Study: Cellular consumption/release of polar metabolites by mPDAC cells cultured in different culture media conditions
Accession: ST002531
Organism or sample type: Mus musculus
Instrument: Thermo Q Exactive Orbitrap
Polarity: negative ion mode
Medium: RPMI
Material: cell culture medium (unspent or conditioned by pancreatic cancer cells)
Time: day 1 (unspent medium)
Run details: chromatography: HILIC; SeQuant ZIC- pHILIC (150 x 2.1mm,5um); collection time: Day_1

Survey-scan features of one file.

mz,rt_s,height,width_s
131.036,582,1.2e6,26
179.057,583,1.7e7,27
119.036,583,4.8e6,25
71.014,583,2.7e6,8
95.014,583,3.2e5,9
90.028,583,2.2e5,26
113.025,584,6.2e6,24
161.047,584,5.3e6,26
143.036,584,2.8e6,25
547.172,584,1.0e6,16
185.078,584,7.6e5,27
242.054,584,7.5e5,27
96.978,584,4.7e5,72
92.035,584,4.2e5,31
222.064,584,3.6e5,16
546.176,584,2.6e5,18
85.030,585,5.1e5,26
87.009,585,3.9e5,26
167.045,585,2.4e5,18
145.056,585,2.3e5,14
367.108,586,6.1e6,20
366.112,586,1.5e6,23
373.128,586,5.0e5,18
264.074,586,2.5e5,20
145.063,587,4.8e7,6
94.981,587,1.6e7,9
325.128,587,8.1e6,12
330.145,587,9.6e5,11
313.115,587,5.2e5,11
331.148,587,4.1e5,11
145.063,591,5.8e7,7
127.052,591,1.3e6,12
128.036,591,1.1e6,9
150.080,592,6.5e6,13
295.064,592,4.1e5,12
291.133,593,4.5e5,11
146.060,593,3.7e5,13
76.971,593,3.5e5,8
165.021,593,3.4e5,13
135.060,594,2.8e5,5
127.012,596,2.8e7,17
129.008,596,1.4e6,8
273.082,596,5.3e5,13
277.013,596,4.8e5,15
128.011,597,2.2e5,13
255.031,598,6.4e5,12
84.010,599,2.8e6,9
307.077,600,1.6e6,21
129.008,600,1.3e6,8
94.981,601,1.5e7,8
131.047,601,1.2e7,13
311.112,601,1.0e6,15
95.981,601,6.7e5,38
135.061,601,6.1e5,12
113.036,601,5.5e5,13
266.090,601,4.2e5,15
89.025,603,7.5e5,15
104.000,604,1.3e6,17
195.081,605,6.1e6,12
167.067,605,1.0e6,13
194.078,605,2.6e5,12
305.014,606,4.0e5,14
300.979,607,1.2e6,14
100.041,610,2.4e5,55
104.036,611,1.2e6,4
208.936,611,1.1e6,14
210.933,611,4.4e5,14
235.955,611,3.6e5,20
172.959,612,3.6e6,14
84.010,612,3.0e6,13
104.000,612,1.3e6,11
76.032,612,9.4e5,4
232.926,612,4.1e5,13
319.030,612,3.0e5,20
154.949,612,2.4e5,15
173.959,613,3.2e5,14
76.971,615,4.0e5,7
174.956,615,2.2e5,14
278.003,616,1.6e6,8
287.111,616,1.4e6,10
284.101,616,1.3e6,8
146.047,616,9.8e5,4
281.013,617,1.6e6,10
107.046,618,7.8e6,9
76.032,618,7.5e6,6
104.036,618,7.4e6,11
76.032,621,8.4e6,9
318.106,621,7.6e5,12
74.025,621,5.2e5,12
325.030,622,1.7e6,13
331.128,622,5.0e5,11
151.057,622,5.0e5,13
110.986,622,3.9e5,9
320.013,623,4.1e5,13
151.064,624,7.2e7,13
146.047,624,1.7e7,13
76.971,624,3.8e5,15
150.060,625,2.2e6,12
133.053,625,2.1e6,13
303.135,625,3.2e5,9
128.036,626,1.4e6,25
325.117,626,3.7e5,9
173.046,626,3.6e5,13
151.072,626,2.9e5,13
194.050,628,3.2e6,11
180.110,628,4.8e5,12
136.045,629,1.1e7,4
167.067,629,3.1e5,12
151.045,629,2.4e5,13
94.981,630,1.5e7,6
152.048,630,6.9e6,12
101.025,630,8.7e5,36
132.031,631,1.3e7,5
84.010,631,3.0e6,12
121.033,631,3.5e5,4
147.031,631,3.4e5,33
107.046,632,5.6e5,11
94.981,635,1.7e7,9
136.049,635,3.4e5,11
119.018,636,4.0e5,15
91.051,636,3.2e5,14
136.044,637,6.6e7,14
132.031,637,2.0e7,10
84.010,637,3.0e6,8
135.041,637,1.7e6,14
295.079,637,4.7e5,12
158.027,637,2.7e5,15
291.065,638,3.0e5,12
273.096,638,2.4e5,10
95.981,639,7.1e5,33
121.034,641,9.6e6,12
76.040,641,1.2e6,8
120.030,641,3.5e5,12
310.011,643,1.5e6,19
305.998,643,4.7e5,19
90.019,643,2.9e5,5
84.010,645,2.9e6,26
173.039,645,4.0e5,11
211.076,645,3.1e5,10
387.989,645,2.9e5,20
94.981,647,1.7e7,20
128.036,647,8.1e5,10
100.986,647,4.6e5,42
181.046,648,1.1e7,12
90.019,648,8.2e5,11
98.968,648,5.4e5,45
180.043,648,3.7e5,12
163.036,648,3.3e5,12
76.971,649,4.3e5,18
152.048,654,2.2e6,13
96.978,654,4.6e5,38
210.933,654,3.9e5,19
174.956,655,4.4e5,19
194.907,655,4.1e5,64
172.959,656,7.3e6,19
232.926,656,1.0e6,18
95.981,656,7.1e5,17
154.949,656,4.8e5,19
100.986,656,4.5e5,22
310.904,656,3.5e5,17
286.914,656,2.3e5,17
208.936,657,9.7e5,19
173.959,657,6.8e5,19
76.971,657,4.1e5,8
150.032,661,4.2e6,5
104.000,661,1.0e6,6
235.955,662,5.7e5,22
239.018,663,3.2e6,12
94.981,666,1.5e7,8
150.032,666,8.1e6,6
136.045,666,5.3e6,6
323.999,666,3.4e5,6
247.032,666,2.3e5,12
149.029,666,2.3e5,8
104.000,667,1.1e6,17
294.085,667,5.5e5,6
105.039,667,4.9e5,8
254.062,667,3.9e5,11
164.040,667,2.6e5,10
252.926,668,1.9e6,4
330.904,668,8.1e5,4
348.915,668,7.8e5,4
234.915,668,4.4e5,4
312.893,668,4.0e5,5
270.937,668,3.4e5,4
314.882,669,7.7e5,4
332.893,669,2.9e5,4
272.926,669,2.9e5,8
350.904,669,2.6e5,4
254.915,671,2.0e6,5
394.849,671,3.3e5,4
334.882,672,6.8e5,26
432.860,673,2.6e5,22
96.970,674,2.4e7,8
128.036,675,1.2e6,27
196.896,675,4.1e5,23
96.970,677,2.9e7,12
194.948,677,1.4e7,13
292.926,677,7.7e6,13
176.937,677,2.9e6,12
